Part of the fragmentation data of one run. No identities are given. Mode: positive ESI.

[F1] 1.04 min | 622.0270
[
186.9210 (10)
225.1636 (11)
240.1108 (12)
245.9432 (14)
346.8535 (11)
367.2058 (10)
372.0688 (11)
413.9774 (16)
416.8684 (13)
418.0191 (12)
419.1795 (10)
448.0974 (10)
478.1711 (10)
500.5423 (11)
520.1088 (12)
531.7532 (10)
539.1765 (11)
540.0024 (21)
556.0436 (11)
562.6045 (12)
567.4200 (13)
570.2726 (12)
572.5417 (11)
579.3571 (11)
595.0634 (14)
599.7426 (14)
606.0264 (11)
622.0283 (100)
]

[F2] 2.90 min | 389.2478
[
133.0904 (6)
149.0231 (30)
167.0330 (7)
173.0570 (7)
195.0733 (7)
215.1084 (6)
225.1049 (7)
233.0686 (7)
258.9451 (6)
291.7108 (8)
313.7640 (8)
322.9532 (8)
323.2251 (6)
325.8709 (6)
329.1375 (7)
329.1736 (6)
329.2482 (10)
332.2788 (7)
342.1418 (6)
345.0708 (6)
349.1786 (7)
358.0141 (9)
360.1939 (7)
370.2646 (10)
372.2201 (7)
373.1825 (6)
386.2843 (6)
389.2492 (100)
]

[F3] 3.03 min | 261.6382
[
90.1127 (30)
107.0978 (35)
147.1183 (26)
163.0866 (28)
171.1166 (50)
172.0925 (30)
174.0719 (30)
188.0338 (27)
194.0911 (28)
203.1210 (26)
205.1398 (26)
206.1100 (26)
212.1086 (26)
221.1102 (26)
227.1432 (36)
231.1195 (34)
235.1273 (31)
243.1220 (27)
244.1318 (59)
252.1282 (31)
253.1361 (100)
254.1457 (27)
]

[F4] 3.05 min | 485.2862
[
158.0846 (10)
173.1303 (14)
199.1497 (15)
209.1412 (12)
211.9243 (10)
215.1763 (9)
227.1426 (28)
227.1784 (12)
251.1821 (11)
319.2447 (14)
337.2530 (46)
338.2521 (12)
412.2816 (86)
413.2685 (27)
414.0632 (9)
430.2943 (100)
431.2968 (23)
443.4229 (11)
448.3043 (38)
449.3045 (26)
452.2770 (10)
466.3162 (90)
467.3178 (21)
468.3291 (11)
470.2905 (43)
471.2965 (13)
476.2851 (17)
485.2856 (50)
]

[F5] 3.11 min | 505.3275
[
113.1280 (6)
125.0537 (6)
125.0915 (6)
152.9978 (6)
168.1082 (7)
211.0675 (9)
214.0851 (5)
217.1944 (6)
265.1462 (5)
293.1877 (5)
313.1859 (4)
376.1079 (5)
390.2403 (5)
418.8756 (5)
419.1852 (5)
440.3521 (5)
442.1915 (6)
447.1896 (5)
453.8763 (6)
461.2834 (5)
461.7024 (7)
467.0286 (5)
467.5018 (5)
482.7226 (6)
483.1687 (5)
488.2915 (5)
503.3063 (5)
505.3320 (100)
]

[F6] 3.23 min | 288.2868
[
98.0975 (3)
101.0564 (3)
106.0808 (3)
118.0857 (3)
120.1029 (8)
139.1103 (3)
144.1075 (3)
149.1262 (2)
153.9497 (3)
160.1267 (3)
196.1842 (3)
212.2347 (6)
219.0907 (3)
233.1054 (3)
242.1363 (4)
244.2729 (4)
245.2710 (3)
248.9059 (3)
249.0095 (3)
255.1359 (4)
257.2446 (3)
262.9768 (3)
266.8735 (3)
267.0198 (3)
273.2148 (4)
286.2841 (5)
286.3093 (17)
288.2889 (100)
]

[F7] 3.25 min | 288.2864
[
102.0908 (7)
111.0845 (4)
120.1015 (3)
121.1022 (4)
127.8851 (5)
137.9674 (4)
140.1070 (7)
145.1027 (5)
146.9809 (5)
157.1192 (4)
165.9918 (4)
174.1272 (4)
185.0063 (4)
201.0730 (6)
214.1847 (4)
230.8898 (4)
231.1470 (4)
233.1299 (4)
234.9902 (4)
236.1387 (4)
242.8121 (5)
244.2689 (3)
257.0853 (4)
270.2230 (4)
273.1819 (4)
273.2164 (7)
286.3098 (13)
288.2895 (100)
]

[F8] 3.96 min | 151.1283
[
106.0623 (21)
120.0815 (39)
123.1076 (28)
132.0023 (18)
133.0033 (19)
134.0941 (42)
135.1053 (100)
136.1057 (35)
149.1226 (33)
151.1284 (59)
]

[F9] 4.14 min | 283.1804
[
101.0646 (51)
103.0853 (52)
111.1197 (46)
113.0967 (43)
117.0912 (67)
129.0921 (63)
131.1124 (43)
134.9986 (86)
138.0938 (56)
153.1264 (60)
158.9632 (52)
164.9935 (44)
185.1419 (44)
187.1656 (93)
214.9283 (52)
219.1796 (58)
226.1131 (46)
227.1063 (49)
229.1275 (44)
238.1033 (44)
249.2505 (63)
259.0869 (46)
260.1140 (44)
263.2046 (54)
265.2541 (93)
280.9533 (45)
281.0133 (47)
283.1822 (100)
]

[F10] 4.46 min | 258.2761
[
97.1029 (35)
103.0752 (40)
105.0667 (30)
117.0911 (26)
123.9417 (26)
178.1631 (37)
193.0944 (30)
196.1372 (40)
202.1865 (33)
219.0882 (33)
219.2149 (45)
228.1555 (26)
239.1546 (28)
256.2637 (100)
256.3043 (28)
]

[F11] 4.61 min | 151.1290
[
107.0741 (13)
120.0829 (13)
130.9641 (15)
132.0047 (14)
132.0207 (12)
134.0937 (26)
135.1043 (100)
136.1030 (17)
148.9733 (15)
151.1315 (30)
]

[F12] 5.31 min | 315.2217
[
135.0007 (7)
167.9177 (7)
183.0301 (6)
185.0224 (5)
214.0477 (5)
217.0923 (8)
229.0849 (6)
230.8883 (5)
232.8959 (6)
237.9800 (5)
239.9304 (6)
239.9859 (5)
240.8962 (6)
244.0011 (7)
254.9008 (5)
258.2754 (4)
271.8906 (6)
273.9058 (5)
276.0475 (6)
280.9194 (6)
281.2497 (6)
282.9243 (8)
294.2525 (6)
297.8959 (8)
313.1585 (6)
313.2065 (26)
315.2248 (100)
]

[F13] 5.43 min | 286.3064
[
97.9696 (9)
165.1596 (7)
172.0980 (7)
183.0679 (10)
220.9418 (8)
222.0406 (6)
242.0499 (9)
284.2330 (5)
284.2926 (37)
286.3100 (100)
]

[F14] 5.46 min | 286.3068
[
51.9889 (5)
97.1009 (3)
125.1298 (4)
127.1413 (4)
139.1081 (4)
140.0674 (4)
146.1113 (4)
149.1312 (4)
173.1517 (4)
182.1670 (5)
187.1646 (4)
201.0702 (4)
203.0617 (4)
216.9137 (4)
219.1941 (5)
220.0081 (4)
222.1800 (4)
244.9971 (4)
247.1323 (5)
247.9997 (3)
267.0071 (3)
268.3047 (3)
284.2349 (4)
284.2941 (7)
286.3104 (100)
]

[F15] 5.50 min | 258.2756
[
103.0731 (4)
136.9781 (5)
141.1695 (4)
167.0551 (3)
174.0301 (4)
183.9171 (3)
189.0862 (3)
233.0966 (4)
236.0990 (4)
240.2729 (4)
253.9013 (5)
256.2655 (10)
256.3088 (7)
258.2795 (100)
]

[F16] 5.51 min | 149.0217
[
89.8844 (18)
102.0493 (14)
102.1076 (18)
105.0688 (19)
106.9580 (17)
114.0850 (17)
120.0792 (19)
132.0026 (19)
133.0931 (20)
134.0978 (49)
134.9777 (20)
135.1053 (100)
136.1051 (22)
141.1388 (18)
]

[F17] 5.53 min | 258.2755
[
126.1292 (26)
177.1684 (22)
189.0809 (29)
197.1559 (28)
206.9112 (26)
219.0794 (36)
240.2757 (33)
256.1770 (26)
256.2678 (76)
256.2988 (100)
]

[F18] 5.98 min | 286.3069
[
115.9546 (3)
123.1232 (4)
149.0194 (4)
149.1190 (5)
155.0209 (4)
156.9870 (4)
201.0814 (3)
204.9832 (3)
207.1200 (3)
220.9329 (4)
222.1028 (5)
225.2189 (4)
237.9679 (3)
243.2298 (3)
248.2441 (3)
268.2605 (3)
268.3004 (4)
269.2751 (4)
276.8981 (3)
284.2932 (13)
284.3270 (3)
286.3094 (100)
]

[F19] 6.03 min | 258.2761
[
108.0453 (5)
148.9902 (6)
163.0436 (7)
166.9032 (6)
170.0130 (5)
171.9804 (6)
187.1699 (7)
189.1052 (6)
224.1003 (6)
240.1617 (6)
254.8914 (6)
256.2641 (18)
256.3026 (10)
258.2795 (100)
]

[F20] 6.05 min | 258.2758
[
107.0484 (6)
113.0584 (6)
113.1303 (7)
121.0999 (6)
198.9282 (8)
240.2695 (6)
241.0228 (6)
243.1221 (6)
256.2651 (16)
256.2977 (12)
258.2788 (100)
]

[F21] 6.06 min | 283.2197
[
149.0558 (61)
151.0327 (71)
163.1477 (77)
199.1669 (60)
210.1726 (61)
211.1692 (89)
212.0869 (58)
233.1206 (100)
]

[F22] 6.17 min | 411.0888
[
128.9520 (7)
167.0037 (7)
207.1374 (7)
231.2168 (7)
235.1430 (9)
265.1440 (8)
279.8935 (8)
309.9275 (8)
311.1194 (5)
322.1109 (7)
323.8992 (8)
351.2248 (7)
359.2477 (8)
366.9151 (7)
368.1551 (7)
371.1667 (15)
372.1602 (5)
378.2235 (10)
381.3339 (8)
388.2924 (7)
390.9853 (7)
409.1701 (8)
409.2155 (8)
409.3282 (9)
411.0930 (100)
]

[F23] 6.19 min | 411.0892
[
149.0220 (8)
158.9732 (11)
173.0811 (9)
214.8699 (8)
235.1643 (9)
273.0275 (8)
305.7688 (7)
318.2827 (9)
323.2155 (9)
347.9095 (10)
348.9534 (7)
362.9462 (7)
371.0398 (7)
371.1614 (16)
388.2747 (7)
389.2400 (11)
408.1895 (7)
409.3000 (9)
411.0921 (100)
]

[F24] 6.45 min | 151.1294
[
91.0161 (11)
91.0560 (14)
105.0544 (11)
108.0721 (10)
120.0794 (17)
121.1131 (12)
128.9879 (10)
134.0999 (29)
135.1043 (100)
136.1110 (15)
149.0252 (14)
149.0436 (10)
151.1318 (43)
]

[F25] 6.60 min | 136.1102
[
89.9446 (6)
121.0882 (11)
122.0931 (11)
134.1142 (5)
136.1126 (100)
]

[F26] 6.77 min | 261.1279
[
158.9630 (7)
192.9366 (7)
201.9543 (7)
215.1177 (7)
217.1218 (9)
219.1469 (9)
221.1548 (7)
243.1719 (8)
258.2795 (6)
259.0776 (6)
259.1062 (5)
259.1699 (9)
259.2795 (26)
261.1309 (100)
]

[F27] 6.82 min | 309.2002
[
113.9637 (6)
149.0182 (4)
221.1532 (5)
247.0975 (5)
263.1961 (4)
266.1294 (5)
267.2864 (6)
300.7948 (9)
307.1858 (6)
307.2976 (5)
309.2036 (100)
]

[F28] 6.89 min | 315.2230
[
117.0306 (10)
129.0580 (6)
139.1127 (8)
182.1292 (7)
227.2002 (9)
247.9054 (7)
250.9384 (6)
256.9224 (7)
267.2131 (10)
268.2929 (5)
287.0531 (6)
313.1022 (5)
313.1479 (5)
313.2122 (13)
313.2607 (6)
315.2268 (100)
]

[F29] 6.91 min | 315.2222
[
124.1186 (9)
127.8376 (7)
147.0458 (6)
165.1643 (7)
171.0028 (6)
177.0910 (10)
187.1097 (6)
242.9140 (7)
250.9034 (6)
255.1643 (5)
297.8749 (5)
303.0319 (6)
307.0290 (5)
313.2052 (12)
313.3679 (6)
315.2259 (100)
]

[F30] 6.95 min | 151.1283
[
106.0643 (13)
110.0025 (10)
120.0814 (34)
134.0963 (59)
135.1036 (100)
136.1075 (25)
149.0216 (10)
151.1296 (47)
]

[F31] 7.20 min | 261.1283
[
134.9384 (11)
171.1204 (11)
186.0962 (8)
193.1193 (7)
221.9369 (10)
258.2674 (7)
259.0761 (9)
259.1348 (8)
259.2845 (8)
261.1316 (100)
]

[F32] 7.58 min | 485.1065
[
128.9586 (8)
159.9707 (6)
170.0909 (6)
245.9323 (7)
251.2128 (8)
276.9344 (6)
282.0480 (7)
285.0405 (7)
349.9463 (6)
361.1773 (6)
385.2294 (9)
415.8803 (7)
419.1700 (7)
428.2764 (8)
441.2934 (6)
441.3603 (8)
442.2596 (8)
482.4048 (7)
483.0694 (6)
483.2245 (7)
483.3712 (6)
485.1107 (100)
]

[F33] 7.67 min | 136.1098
[
83.9044 (8)
106.0624 (5)
111.0425 (5)
121.0879 (29)
122.0941 (7)
128.1620 (5)
136.1129 (100)
]

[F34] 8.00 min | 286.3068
[
91.0372 (34)
120.0993 (23)
144.1003 (23)
146.1212 (24)
150.9720 (23)
152.0891 (28)
187.1703 (29)
192.9979 (34)
207.0861 (22)
215.0511 (23)
220.9366 (75)
224.0948 (22)
227.0599 (25)
227.2158 (26)
243.0762 (41)
243.2345 (24)
268.2675 (25)
268.2936 (30)
268.3230 (26)
284.2970 (100)
284.3204 (50)
]

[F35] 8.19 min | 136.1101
[
106.0666 (4)
107.9937 (4)
112.0789 (4)
118.0600 (3)
119.9923 (4)
120.0787 (7)
121.0388 (5)
121.0891 (27)
123.0239 (3)
134.0707 (4)
134.0914 (6)
136.1117 (100)
]

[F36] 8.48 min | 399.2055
[
129.9866 (7)
164.9218 (6)
262.9835 (6)
283.2659 (6)
325.0603 (6)
329.2393 (5)
330.2548 (5)
365.2089 (7)
365.3611 (5)
396.4618 (6)
397.1949 (7)
397.2507 (6)
399.2106 (100)
]

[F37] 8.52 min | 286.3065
[
50.9666 (5)
129.0557 (6)
139.1080 (4)
146.9857 (5)
151.0132 (7)
158.9684 (7)
160.1318 (4)
179.7788 (5)
220.9549 (5)
238.9511 (5)
239.1019 (5)
262.0547 (5)
268.2963 (4)
273.1521 (6)
284.2942 (14)
284.3303 (9)
286.3101 (100)
]

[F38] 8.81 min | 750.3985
[
172.1110 (8)
220.9418 (10)
226.9530 (13)
227.9479 (9)
253.0678 (7)
270.9923 (8)
315.0669 (9)
341.2120 (7)
349.2691 (7)
371.1775 (9)
385.2412 (7)
465.2040 (9)
471.7382 (7)
493.3986 (8)
589.9327 (7)
595.3782 (8)
616.1895 (8)
638.2932 (8)
653.3189 (8)
656.5778 (7)
661.8662 (8)
685.0486 (8)
709.3031 (8)
709.3807 (100)
710.3840 (46)
711.3839 (41)
712.3849 (39)
713.3848 (11)
]

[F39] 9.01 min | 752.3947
[
106.9539 (8)
166.1253 (9)
190.0892 (9)
220.9449 (7)
255.9762 (11)
301.2029 (8)
374.2629 (8)
381.3044 (7)
382.3059 (7)
389.1967 (7)
479.1283 (8)
489.1776 (8)
530.0148 (7)
606.3740 (8)
630.4943 (8)
689.5778 (9)
693.3452 (13)
694.3521 (10)
701.3072 (7)
709.3825 (77)
710.3848 (55)
711.3806 (100)
712.3765 (24)
713.3109 (8)
749.5434 (11)
750.4128 (7)
750.5491 (11)
750.5981 (10)
]

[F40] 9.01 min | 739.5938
[
158.0211 (8)
158.9632 (18)
197.9697 (7)
217.1190 (9)
226.9518 (16)
288.9245 (12)
307.1832 (8)
361.8664 (9)
381.2972 (100)
382.3057 (24)
383.3015 (9)
383.3611 (9)
385.1790 (7)
397.1995 (7)
417.9206 (8)
434.8419 (7)
521.8501 (7)
585.3597 (8)
650.0927 (7)
651.1282 (10)
737.5076 (5)
]

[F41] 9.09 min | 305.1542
[
130.0844 (7)
303.0981 (7)
303.1436 (6)
303.1558 (6)
303.2095 (6)
305.1584 (100)
]

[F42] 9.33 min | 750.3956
[
200.9520 (4)
226.9516 (8)
270.9737 (4)
271.0813 (5)
289.9642 (5)
303.8928 (5)
315.0957 (4)
322.2433 (5)
387.2053 (4)
417.9902 (6)
441.2650 (5)
470.8922 (6)
474.7999 (5)
510.8754 (4)
530.0154 (5)
542.8055 (6)
565.8616 (5)
611.8314 (5)
686.4205 (5)
694.3577 (8)
695.3589 (7)
709.3097 (5)
709.3781 (100)
709.5217 (6)
710.3815 (54)
711.3785 (36)
712.3848 (24)
713.3935 (9)
]

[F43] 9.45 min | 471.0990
[
116.0531 (5)
118.0513 (3)
128.1485 (3)
155.1449 (3)
172.1151 (16)
173.1188 (5)
217.9643 (3)
218.0759 (3)
224.8816 (3)
225.2668 (3)
236.0348 (3)
265.9546 (4)
269.0336 (3)
272.0746 (3)
284.0135 (3)
286.0322 (6)
288.0320 (3)
305.0661 (3)
316.1559 (3)
329.1709 (3)
386.4297 (3)
397.1438 (3)
467.5446 (3)
468.2349 (3)
468.5366 (4)
469.2926 (18)
469.3866 (5)
471.1051 (100)
]

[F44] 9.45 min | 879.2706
[
116.0531 (4)
172.1154 (12)
173.1160 (3)
200.9507 (3)
226.9518 (3)
268.0211 (4)
270.0193 (4)
286.0325 (3)
469.2907 (3)
471.1035 (100)
471.1779 (4)
472.1089 (27)
473.1016 (69)
474.1055 (7)
475.0957 (8)
476.1014 (3)
875.5902 (3)
]

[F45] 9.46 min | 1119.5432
[
117.0480 (7)
128.1418 (8)
172.1144 (18)
226.9441 (9)
265.9578 (9)
288.0345 (16)
294.9394 (7)
380.9567 (8)
381.2831 (10)
395.1633 (7)
439.1319 (7)
469.1011 (7)
470.6929 (7)
471.1033 (100)
472.1078 (13)
473.1044 (52)
474.0990 (21)
474.8252 (7)
475.1037 (8)
476.1531 (10)
669.1720 (7)
727.4705 (7)
962.4124 (7)
1019.3630 (10)
1041.3116 (7)
1051.3087 (8)
1057.1371 (9)
1076.2263 (8)
]

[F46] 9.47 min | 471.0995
[
116.0527 (6)
117.8828 (2)
128.1465 (3)
135.0033 (1)
172.1159 (19)
173.1168 (3)
175.1162 (2)
184.8956 (1)
205.9791 (1)
226.9577 (2)
236.9837 (1)
242.1337 (2)
268.0222 (2)
286.0347 (3)
288.1472 (2)
298.0305 (2)
298.9863 (3)
320.2172 (2)
351.1913 (2)
357.1574 (2)
401.4023 (2)
468.2892 (2)
468.5375 (1)
469.2501 (3)
469.2929 (9)
469.3859 (3)
469.4372 (2)
471.1057 (100)
]

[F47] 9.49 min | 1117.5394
[
172.1134 (17)
172.1347 (9)
226.9507 (10)
263.1259 (10)
270.9894 (8)
308.8809 (9)
337.1953 (8)
349.0836 (13)
424.8492 (11)
443.0516 (8)
471.1034 (100)
472.1072 (40)
473.1056 (51)
473.1835 (11)
474.0972 (35)
475.0165 (8)
475.0995 (26)
505.2054 (8)
541.8134 (9)
602.8853 (10)
669.8884 (9)
942.8380 (9)
981.7755 (9)
987.8422 (11)
1047.7509 (9)
1072.7504 (9)
1091.9465 (9)
1094.3152 (8)
]

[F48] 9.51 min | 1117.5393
[
172.1144 (9)
173.1230 (9)
176.8506 (12)
257.1015 (10)
268.0327 (7)
270.0139 (8)
286.0349 (13)
296.9903 (8)
339.0176 (9)
362.9246 (10)
430.9125 (7)
436.2500 (10)
471.1056 (100)
472.1088 (17)
473.1023 (59)
474.1107 (20)
474.4680 (10)
475.0974 (13)
476.0994 (8)
606.1292 (8)
608.5372 (8)
917.7394 (10)
1000.4291 (11)
1001.2601 (11)
1004.3102 (9)
1073.2716 (9)
1085.7627 (8)
1117.5469 (9)
]

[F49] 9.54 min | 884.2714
[
172.1165 (3)
193.0228 (3)
227.9574 (4)
242.9242 (4)
265.9583 (6)
268.0238 (3)
270.9732 (4)
278.2216 (4)
288.0342 (4)
405.8372 (4)
457.2767 (3)
470.3182 (4)
471.1040 (63)
472.1070 (29)
473.1026 (100)
473.2154 (3)
474.1006 (41)
474.9952 (4)
475.1012 (51)
476.1026 (8)
477.0977 (6)
508.5931 (4)
711.3731 (4)
750.8227 (4)
796.7820 (3)
841.2988 (4)
847.8457 (4)
881.7289 (4)
]

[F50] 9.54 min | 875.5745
[
116.0518 (6)
128.1407 (5)
172.1172 (10)
226.9472 (3)
259.0957 (3)
265.9583 (3)
268.0244 (4)
294.9417 (4)
323.1003 (3)
362.9275 (5)
395.1548 (3)
471.1048 (100)
472.1071 (17)
473.1029 (33)
556.8607 (4)
741.9334 (5)
817.5770 (3)
]

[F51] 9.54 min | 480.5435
[
129.9845 (4)
175.1319 (4)
228.2727 (5)
254.2852 (3)
256.2674 (4)
256.3030 (4)
280.8931 (4)
337.1989 (3)
348.1323 (5)
396.3116 (4)
399.2090 (5)
413.2875 (5)
421.1408 (4)
433.3244 (4)
435.1076 (4)
441.2987 (2)
442.3020 (6)
477.2769 (3)
477.3132 (7)
478.2227 (3)
478.3141 (4)
480.5501 (100)
]

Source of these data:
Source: Cyanobacteria
MS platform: maXis
Preparation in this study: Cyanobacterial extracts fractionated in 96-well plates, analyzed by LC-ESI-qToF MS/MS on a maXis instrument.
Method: LC-ESI-qToF MS/MS, maXis
Study: Cyanobacteria
